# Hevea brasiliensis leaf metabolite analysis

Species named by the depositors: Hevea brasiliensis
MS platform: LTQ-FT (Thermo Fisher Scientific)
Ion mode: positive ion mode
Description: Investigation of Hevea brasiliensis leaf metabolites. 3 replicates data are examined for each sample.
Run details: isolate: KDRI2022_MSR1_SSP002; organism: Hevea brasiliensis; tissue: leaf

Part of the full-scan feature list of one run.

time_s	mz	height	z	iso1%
1257	821.390	3.3e3	-	-
1257	405.212	3.0e3	-	-
1259	475.121	5.7e3	-	-
1259	246.124	3.8e3	-	-
1259	607.241	3.5e3	-	-
1260	607.265	2.1e4	1	33
1260	405.208	6.4e3	-	-
1260	405.459	6.0e3	-	-
1260	382.029	5.5e3	-	-
1260	405.196	5.3e3	-	-
1260	607.256	3.6e3	-	-
1262	553.930	5.8e3	-	-
1264	540.612	1.2e4	-	-
1266	843.456	7.1e3	1	43
1268	236.184	1.4e4	-	-
1268	381.036	9.5e3	-	-
1268	249.206	8.9e3	-	-
1270	413.142	1.5e4	-	-
1270	408.187	8.6e3	-	-
1270	1123.648	8.1e3	-	-
1270	304.634	8.1e3	-	-
1270	377.032	6.8e3	-	-
1270	1125.652	3.4e3	-	-
1272	311.001	5.3e3	-	-
1274	382.029	6.0e3	-	-
1274	305.136	5.8e3	-	-
1276	553.261	1.2e4	-	-
1276	304.641	1.1e4	-	-
1276	467.189	9.7e3	-	-
1276	304.635	8.2e3	-	-
1276	491.336	7.8e3	-	-
1276	405.208	6.6e3	2	37
1276	379.063	5.9e3	-	-
1278	553.928	5.3e3	-	-
1280	540.947	7.5e3	3	63
1280	208.039	6.9e3	-	-
1280	470.357	6.8e3	-	-
1280	305.136	5.5e3	-	-
1280	405.459	5.0e3	-	-
1280	379.029	5.0e3	-	-
1280	405.447	4.9e3	-	-
1280	311.988	4.6e3	-	-
1280	312.998	2.9e3	-	-
1282	379.039	2.3e4	-	-
1282	610.275	1.7e4	-	-
1282	271.188	1.5e4	-	-
1282	756.215	7.9e3	-	-
1282	739.188	7.8e3	-	-
1282	761.170	7.2e3	-	-
1282	311.992	3.5e3	-	-
1286	821.390	3.1e3	-	-
1286	387.163	2.9e3	-	-
1288	470.356	3.3e3	-	-
1290	386.202	2.3e4	-	-
1290	236.184	1.3e4	-	-
1290	453.127	1.0e4	-	-
1290	541.281	4.5e3	-	-
1290	540.606	3.3e3	-	-
1290	609.306	2.8e3	-	-
1292	459.145	7.9e3	-	-
1292	391.147	7.1e3	-	-
1292	386.207	3.0e3	-	-
1294	405.458	4.5e3	-	-
1296	415.198	5.3e3	-	-
1296	266.233	4.7e3	-	-
1296	415.449	3.2e3	-	-
1300	379.039	1.7e4	-	-
1302	812.992	8.2e3	-	-
1302	812.421	5.2e3	-	-
1302	309.004	5.1e3	-	-
1302	814.973	4.0e3	-	-
1304	505.168	8.0e3	-	-
1304	379.034	4.7e3	-	-
1304	500.213	4.2e3	-	-
1306	811.905	4.5e3	-	-
1310	208.039	5.2e3	-	-
1310	236.180	4.5e3	-	-
1312	311.995	1.5e4	-	-
1312	381.036	1.0e4	-	-
1312	266.233	4.3e3	-	-
1312	635.297	2.8e3	-	-
1314	541.282	4.3e3	-	-
1314	203.096	2.8e3	-	-
1316	553.931	4.9e3	-	-
1316	305.143	4.2e3	-	-
1318	601.132	2.1e4	1	32
1318	579.128	1.9e4	1	28
1318	289.575	5.3e3	-	-
1318	663.103	4.9e3	-	-
1318	311.001	4.6e3	-	-
1318	601.108	4.1e3	-	-
1318	289.569	3.9e3	-	-
1318	811.876	3.7e3	-	-
1318	669.119	3.7e3	-	-
1319	370.592	9.9e3	2	54
1319	704.129	5.0e3	-	-
1319	405.458	4.6e3	-	-
1319	266.233	4.5e3	-	-
1319	289.578	3.1e3	-	-
1319	370.583	2.7e3	-	-
